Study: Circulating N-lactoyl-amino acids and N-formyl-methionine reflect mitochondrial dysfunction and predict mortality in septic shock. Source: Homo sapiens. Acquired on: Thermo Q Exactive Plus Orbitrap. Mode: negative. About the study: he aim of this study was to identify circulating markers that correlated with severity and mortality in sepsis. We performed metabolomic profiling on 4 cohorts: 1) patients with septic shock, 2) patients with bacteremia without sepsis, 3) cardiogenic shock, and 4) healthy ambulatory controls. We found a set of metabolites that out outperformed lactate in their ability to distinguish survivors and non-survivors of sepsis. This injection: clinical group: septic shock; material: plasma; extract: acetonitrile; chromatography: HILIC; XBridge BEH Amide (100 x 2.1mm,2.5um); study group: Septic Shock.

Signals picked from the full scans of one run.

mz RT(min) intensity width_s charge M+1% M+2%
339.056 4.09 3.5e5 5 - - -
146.983 4.09 2.4e5 10 - - -
279.012 4.09 2.0e5 7 - - -
233.067 4.09 2.0e5 6 - - -
320.997 4.09 1.8e5 6 - - -
367.151 4.09 1.5e5 5 - - -
273.075 4.09 9.6e4 11 - - -
169.123 4.09 7.3e4 22 - - -
204.048 4.11 1.0e6 9 - - -
357.067 4.11 1.0e6 8 1 13 -
425.147 4.11 5.3e5 6 - - -
343.067 4.11 3.9e5 6 - - -
217.030 4.11 3.8e5 7 - - -
277.074 4.11 3.3e5 8 - - -
269.055 4.11 3.1e5 5 - - -
356.070 4.11 2.5e5 7 - - -
285.146 4.11 2.4e5 10 - - -
132.868 4.11 1.8e5 8 - - -
276.077 4.11 1.3e5 8 - - -
192.066 4.13 1.1e6 7 - - -
71.014 4.13 1.1e6 7 - - -
115.020 4.13 9.5e5 9 - - -
90.019 4.13 9.2e5 7 - - -
206.067 4.13 8.0e5 8 - - -
256.103 4.13 7.8e5 6 - - -
591.319 4.13 7.4e5 8 1 51 -
781.813 4.13 6.2e5 8 1 18 42
74.024 4.13 4.2e5 6 - - -
93.039 4.13 4.0e5 8 - - -
746.906 4.13 3.8e5 7 - - -
118.031 4.13 3.2e5 7 - - -
263.093 4.13 3.2e5 9 - - -
174.037 4.13 3.0e5 10 - - -
428.157 4.13 3.0e5 6 - - -
93.041 4.13 2.7e5 7 - - -
185.076 4.13 2.4e5 6 - - -
275.114 4.13 2.4e5 5 - - -
328.140 4.13 2.4e5 6 - - -
207.058 4.13 2.4e5 7 - - -
114.024 4.13 2.3e5 8 - - -
246.075 4.13 1.7e5 10 - - -
209.067 4.13 1.7e5 12 - - -
125.001 4.13 1.6e5 8 - - -
424.151 4.13 1.6e5 3 - - -
80.212 4.13 1.6e5 6 - - -
148.991 4.13 1.5e5 8 - - -
309.086 4.13 1.4e5 6 - - -
262.986 4.13 1.3e5 8 - - -
280.084 4.13 1.3e5 6 - - -
748.905 4.13 1.2e5 6 - - -
296.043 4.15 1.1e6 5 - - -
227.032 4.15 8.1e5 6 - - -
328.151 4.15 7.1e5 6 - - -
160.040 4.15 6.0e5 7 - - -
279.099 4.15 5.8e5 5 - - -
144.046 4.15 3.6e5 10 - - -
222.012 4.15 3.0e5 6 - - -
360.077 4.15 2.9e5 8 - - -
298.990 4.15 2.7e5 7 - - -
146.061 4.15 2.7e5 8 - - -
773.943 4.15 2.3e5 5 - - -
302.000 4.15 2.1e5 6 - - -
267.109 4.15 1.8e5 6 - - -
741.870 4.15 1.8e5 7 - - -
217.012 4.15 1.5e5 7 - - -
122.025 4.15 1.3e5 50 - - -
202.072 4.15 1.2e5 12 - - -
149.993 4.15 9.8e4 9 - - -
743.868 4.15 8.6e4 7 - - -
117.056 4.17 1.1e6 7 - - -
683.911 4.17 8.7e5 6 1 18 30
203.072 4.17 6.5e5 9 - - -
215.073 4.17 4.9e5 6 - - -
215.054 4.17 4.0e5 7 - - -
204.030 4.17 3.7e5 7 - - -
190.091 4.17 3.5e5 7 - - -
206.074 4.17 3.1e5 6 - - -
449.122 4.17 1.8e5 9 - - -
743.933 4.17 1.7e5 6 - - -
627.375 4.17 1.4e5 9 - - -
158.061 4.17 9.5e4 21 - - -
280.071 4.19 5.5e5 3 - - -
244.094 4.19 3.9e5 6 - - -
185.043 4.19 3.8e5 7 - - -
154.062 4.19 2.2e5 5 - - -
321.146 4.19 1.7e5 7 - - -
763.319 4.19 1.5e5 14 - - -
625.281 4.19 1.3e5 3 - - -
235.040 4.19 1.2e5 5 - - -
357.122 4.19 8.8e4 6 - - -
129.092 4.21 8.1e4 51 - - -
336.657 4.23 2.0e5 7 - - -
167.013 4.23 1.7e5 6 - - -
175.098 4.23 1.3e5 13 - - -
159.077 4.25 7.0e5 5 - - -
201.088 4.25 7.0e5 6 - - -
190.072 4.25 6.9e5 5 - - -
97.041 4.25 4.4e5 122 - - -
129.019 4.25 3.8e5 9 - - -
495.198 4.25 3.0e5 9 1 21 -
233.085 4.25 2.6e5 6 - - -
99.009 4.25 2.4e5 6 - - -
965.894 4.25 2.3e5 5 - - -
221.006 4.25 2.1e5 13 - - -
90.316 4.25 1.5e5 9 - - -
134.054 4.25 1.3e5 9 - - -
273.171 4.25 1.0e5 8 - - -
90.986 4.25 9.5e4 7 - - -
259.155 4.27 6.8e5 6 1 14 -
269.055 4.27 4.9e5 8 - - -
173.057 4.27 2.6e5 6 - - -
186.077 4.27 2.5e5 6 - - -
935.934 4.27 2.1e5 5 - - -
223.098 4.27 2.0e5 5 - - -
161.082 4.27 1.9e5 6 - - -
339.166 4.27 1.8e5 6 - - -
131.084 4.27 1.8e5 7 - - -
251.129 4.27 1.5e5 7 - - -
188.093 4.27 1.4e5 8 - - -
271.052 4.27 1.2e5 7 - - -
859.810 4.27 9.9e4 12 - - -
141.092 4.27 7.0e4 20 - - -
177.128 4.27 6.8e4 21 - - -
233.103 4.27 6.4e4 6 - - -
203.589 4.27 5.9e4 7 - - -
868.888 4.28 9.0e5 7 1 20 -
90.428 4.28 7.9e5 6 - - -
90.317 4.28 4.9e5 6 - - -
857.851 4.28 4.2e5 12 1 26 -
295.140 4.28 4.2e5 5 - - -
92.989 4.28 2.4e5 8 - - -
940.925 4.28 2.3e5 7 - - -
143.046 4.28 1.7e5 7 - - -
182.049 4.28 1.6e5 6 - - -
90.539 4.28 1.5e5 7 - - -
96.212 4.28 1.1e5 5 - - -
202.958 4.28 1.1e5 8 - - -
210.089 4.28 1.1e5 5 - - -
811.057 4.28 9.6e4 8 - - -
162.839 4.28 8.2e4 8 - - -
893.783 4.28 7.9e4 9 - - -
199.170 4.28 7.6e4 51 - - -
208.969 4.28 6.3e4 7 - - -
241.145 4.28 6.2e4 14 - - -
100.774 4.28 5.8e4 5 - - -
818.853 4.30 1.1e6 7 1 16 -
90.204 4.30 5.6e5 6 - - -
821.853 4.30 4.7e5 8 1 23 -
91.051 4.30 4.1e5 7 - - -
775.135 4.30 3.0e5 7 - - -
193.964 4.30 2.9e5 7 - - -
776.582 4.30 2.9e5 6 3 73 -
93.097 4.30 2.5e5 6 - - -
541.265 4.30 2.4e5 9 1 29 -
233.078 4.30 2.2e5 6 - - -
860.866 4.30 2.0e5 6 - - -
281.070 4.30 2.0e5 6 - - -
103.015 4.30 1.7e5 5 - - -
203.093 4.30 8.7e4 9 - - -
145.051 4.30 7.7e4 18 - - -
93.096 4.30 6.4e4 7 - - -
153.031 4.32 8.6e5 6 - - -
895.889 4.32 6.7e5 9 1 21 -
216.088 4.32 5.9e5 9 1 12 -
92.876 4.32 2.1e5 7 - - -
239.129 4.32 1.8e5 8 - - -
144.030 4.32 1.8e5 8 - - -
776.549 4.32 1.2e5 9 - - -
776.791 4.32 1.1e5 7 - - -
256.237 4.32 9.7e4 27 - - -
181.124 4.32 8.8e4 9 - - -
391.021 4.32 7.0e4 48 - - -
249.113 4.32 6.8e4 6 - - -
671.293 4.32 6.2e4 25 - - -
229.048 4.32 5.8e4 10 - - -
287.150 4.32 5.3e4 8 - - -
257.140 4.34 1.0e6 6 1 22 -
251.114 4.34 7.4e5 5 - - -
574.092 4.34 6.3e5 7 1 22 -
527.213 4.34 4.1e5 6 1 26 -
580.112 4.34 3.3e5 7 1 21 -
119.017 4.34 1.8e5 13 - - -
90.426 4.34 1.7e5 8 - - -
86.318 4.34 1.3e5 8 - - -
119.029 4.34 9.9e4 11 - - -
244.060 4.34 9.5e4 6 - - -
200.104 4.34 9.0e4 8 - - -
294.113 4.34 8.8e4 6 - - -
173.082 4.34 8.5e4 15 - - -
417.213 4.34 8.5e4 6 - - -
326.074 4.34 8.2e4 5 - - -
87.020 4.34 7.2e4 48 - - -
567.318 4.34 6.4e4 9 - - -
279.233 4.34 5.5e4 9 - - -
212.003 4.36 3.7e5 7 - - -
350.039 4.36 3.0e5 7 - - -
140.010 4.36 2.9e5 7 - - -
124.023 4.36 2.6e5 7 - - -
168.012 4.36 2.2e5 6 - - -
233.059 4.36 1.9e5 8 - - -
139.026 4.36 1.9e5 7 - - -
382.164 4.36 1.6e5 9 2 55 -
494.214 4.36 1.5e5 7 - - -
315.182 4.36 1.5e5 4 - - -
765.337 4.36 1.4e5 6 1 31 -
293.176 4.36 1.4e5 9 - - -
410.060 4.36 1.2e5 5 - - -
96.021 4.36 1.2e5 7 - - -
131.047 4.36 1.1e5 9 - - -
922.901 4.36 1.0e5 6 - - -
97.005 4.36 9.9e4 6 - - -
231.942 4.36 9.6e4 5 - - -
394.029 4.36 9.5e4 7 - - -
527.287 4.36 9.4e4 8 - - -
363.105 4.36 9.3e4 6 - - -
158.939 4.36 8.1e4 10 - - -
306.058 4.36 7.2e4 5 - - -
225.113 4.38 7.7e5 11 1 14 -
244.094 4.38 5.9e5 7 1 11 -
254.080 4.38 3.6e5 5 - - -
613.360 4.38 3.2e5 6 1 39 -
269.036 4.38 3.0e5 7 - - -
154.062 4.38 2.5e5 7 - - -
271.033 4.38 1.9e5 8 - - -
231.099 4.38 1.7e5 5 - - -
303.029 4.38 1.7e5 5 - - -
256.077 4.38 1.1e5 5 - - -
429.177 4.38 7.9e4 6 - - -
412.039 4.38 6.0e4 7 - - -
247.063 4.40 9.0e5 5 - - -
217.053 4.40 4.8e5 7 - - -
72.993 4.40 4.2e5 8 - - -
320.162 4.40 2.6e5 8 1 20 -
220.063 4.40 1.6e5 7 - - -
767.352 4.40 1.3e5 6 - - -
270.135 4.40 1.2e5 5 - - -
383.172 4.40 8.9e4 7 - - -
299.035 4.40 8.9e4 5 - - -
300.040 4.40 8.3e4 5 - - -
158.082 4.42 4.4e5 7 - - -
261.029 4.42 2.5e5 5 - - -
223.009 4.42 2.4e5 6 - - -
246.067 4.42 2.2e5 5 - - -
318.997 4.42 2.1e5 6 - - -
155.108 4.42 1.9e5 7 - - -
216.056 4.42 1.4e5 6 - - -
914.876 4.42 1.0e5 6 - - -
318.102 4.42 8.6e4 4 - - -
208.935 4.42 8.2e4 12 - - -
150.023 4.42 7.3e4 5 - - -
201.038 4.42 7.0e4 7 - - -
165.005 4.42 5.9e4 9 - - -
119.079 4.44 2.2e5 8 - - -
317.151 4.44 2.0e5 7 1 24 -
335.162 4.44 1.7e5 12 - - -
138.023 4.44 1.1e5 7 - - -
267.124 4.46 1.1e6 10 1 16 -
174.077 4.46 5.7e5 7 - - -
172.062 4.46 2.0e5 6 - - -
212.091 4.46 2.0e5 6 - - -
219.078 4.46 1.5e5 10 - - -
212.024 4.46 1.5e5 5 - - -
258.143 4.46 1.2e5 8 - - -
156.067 4.46 1.1e5 8 - - -
118.918 4.46 6.6e4 22 - - -
195.063 4.46 6.3e4 5 - - -
346.089 4.48 4.3e5 7 1 12 -
181.037 4.48 4.1e5 7 1 10 -
833.806 4.48 3.0e5 11 1 20 36
797.829 4.48 2.0e5 14 1 19 -
929.850 4.48 2.0e5 5 - - -
130.040 4.48 8.4e4 8 - - -
220.887 4.48 6.6e4 40 - - -
859.831 4.48 6.2e4 8 - - -
300.084 4.48 5.9e4 6 - - -
152.996 4.50 4.5e5 5 - - -
936.916 4.50 4.2e5 6 1 30 -
211.098 4.50 1.1e5 11 - - -
181.010 4.50 6.2e4 8 - - -
133.051 4.52 6.7e5 6 1 5 -
211.082 4.52 2.9e5 7 - - -
381.152 4.52 2.4e5 6 1 18 -
249.079 4.52 1.9e5 7 - - -
124.002 4.52 1.9e5 32 - - -
309.100 4.52 1.4e5 8 - - -
116.973 4.52 1.3e5 10 - - -
92.928 4.52 1.3e5 10 - - -
322.177 4.52 1.1e5 7 - - -
218.020 4.52 8.3e4 6 - - -
172.958 4.52 6.6e4 20 - - -
194.067 4.52 5.6e4 7 - - -
134.895 4.54 9.6e5 12 - - -
74.025 4.54 9.3e5 8 - - -
137.036 4.54 4.4e5 7 - - -
311.116 4.54 3.2e5 6 - - -
82.954 4.54 3.0e5 11 - - -
283.079 4.54 2.9e5 7 - - -
282.006 4.54 2.7e5 6 - - -
136.892 4.54 2.6e5 12 - - -
100.077 4.54 2.1e5 6 - - -
215.129 4.54 2.0e5 8 - - -
306.101 4.54 1.6e5 6 - - -
204.088 4.54 1.3e5 6 - - -
126.056 4.54 1.2e5 7 - - -
93.046 4.54 1.2e5 6 - - -
135.895 4.54 1.1e5 11 - - -
310.120 4.54 1.0e5 5 - - -
220.083 4.54 1.0e5 11 - - -
259.155 4.54 9.6e4 7 - - -
467.157 4.54 9.2e4 11 - - -
94.925 4.54 8.6e4 7 - - -
243.099 4.54 8.4e4 7 - - -
252.089 4.54 7.2e4 5 - - -
215.002 4.54 6.9e4 6 - - -
262.019 4.54 6.7e4 6 - - -
269.103 4.54 6.6e4 8 - - -
180.043 4.54 6.1e4 5 - - -
248.083 4.54 5.5e4 5 - - -
196.038 4.54 5.4e4 5 - - -
308.104 4.54 5.1e4 6 - - -
142.051 4.56 1.0e6 7 1 7 -
235.063 4.56 4.7e5 6 - - -
159.011 4.56 4.5e5 5 - - -
278.093 4.56 2.8e5 6 - - -
230.047 4.56 2.3e5 6 - - -
239.093 4.56 2.2e5 6 - - -
300.112 4.56 1.8e5 6 - - -
924.898 4.56 1.8e5 5 1 33 -
188.036 4.56 1.5e5 6 - - -
158.014 4.56 1.4e5 4 - - -
176.057 4.56 1.4e5 6 - - -
206.002 4.56 1.1e5 5 - - -
255.035 4.56 8.7e4 7 - - -
237.077 4.56 7.7e4 11 - - -
258.075 4.58 9.8e5 6 1 8 32
150.040 4.58 7.7e5 7 1 5 -
77.021 4.58 7.0e5 6 - - -
203.037 4.58 6.8e5 6 - - -
920.885 4.58 5.5e5 5 - - -
365.120 4.58 5.0e5 5 - - -
304.085 4.58 2.9e5 5 - - -
311.062 4.58 2.4e5 4 - - -
88.004 4.58 2.2e5 8 - - -
202.041 4.58 1.9e5 6 - - -
173.026 4.58 1.8e5 8 - - -
367.136 4.58 1.7e5 6 - - -
369.134 4.58 1.5e5 6 1 24 -
233.057 4.58 1.2e5 12 - - -
194.046 4.58 8.0e4 12 - - -
120.997 4.58 7.4e4 7 - - -
155.046 4.58 6.3e4 11 - - -
82.030 4.60 5.9e5 9 - - -
102.020 4.60 4.4e5 8 - - -
223.009 4.60 2.8e5 5 - - -
247.063 4.60 2.6e5 6 - - -
222.098 4.60 2.2e5 8 - - -
179.021 4.60 1.6e5 6 - - -
155.083 4.60 1.6e5 6 - - -
161.082 4.60 1.5e5 7 - - -
543.080 4.60 1.5e5 6 - - -
307.084 4.60 9.8e4 22 - - -
372.097 4.60 9.6e4 8 - - -
324.094 4.60 8.0e4 18 - - -
157.051 4.60 7.8e4 9 - - -
199.059 4.60 7.7e4 13 - - -
148.103 4.60 6.8e4 6 - - -
119.042 4.60 5.2e4 5 - - -
100.041 4.62 4.2e5 11 - - -
113.061 4.62 3.4e5 8 - - -
789.065 4.62 1.9e5 6 1 35 -
191.108 4.62 1.8e5 8 - - -
434.021 4.62 1.8e5 9 - - -
340.125 4.62 1.5e5 8 - - -
259.013 4.62 1.3e5 6 - - -
302.661 4.62 8.9e4 7 - - -
132.030 4.62 7.7e4 9 - - -
185.013 4.62 7.3e4 7 - - -
251.004 4.62 7.3e4 7 - - -
811.047 4.62 6.9e4 6 - - -
238.072 4.62 6.4e4 7 - - -
265.056 4.62 5.8e4 5 - - -
123.902 4.62 5.6e4 22 - - -
539.139 4.64 1.1e6 7 1 23 7
412.039 4.64 6.5e5 7 1 14 10
437.034 4.64 6.1e5 7 1 16 8
215.104 4.64 5.6e5 9 1 10 -
223.098 4.64 5.4e5 7 1 14 -
430.005 4.64 4.4e5 8 1 16 44
179.108 4.64 4.4e5 6 1 10 -
410.060 4.64 4.3e5 7 1 18 -
147.066 4.64 3.9e5 6 - - -
316.051 4.64 3.9e5 7 1 12 -
212.002 4.64 3.9e5 7 - - -
416.011 4.64 3.8e5 9 1 18 -
319.021 4.64 3.6e5 7 - - -
326.125 4.64 3.5e5 7 1 19 -
368.049 4.64 2.8e5 7 - - -
124.023 4.64 2.6e5 7 - - -
195.035 4.64 2.6e5 7 - - -
393.045 4.64 2.4e5 7 1 29 -
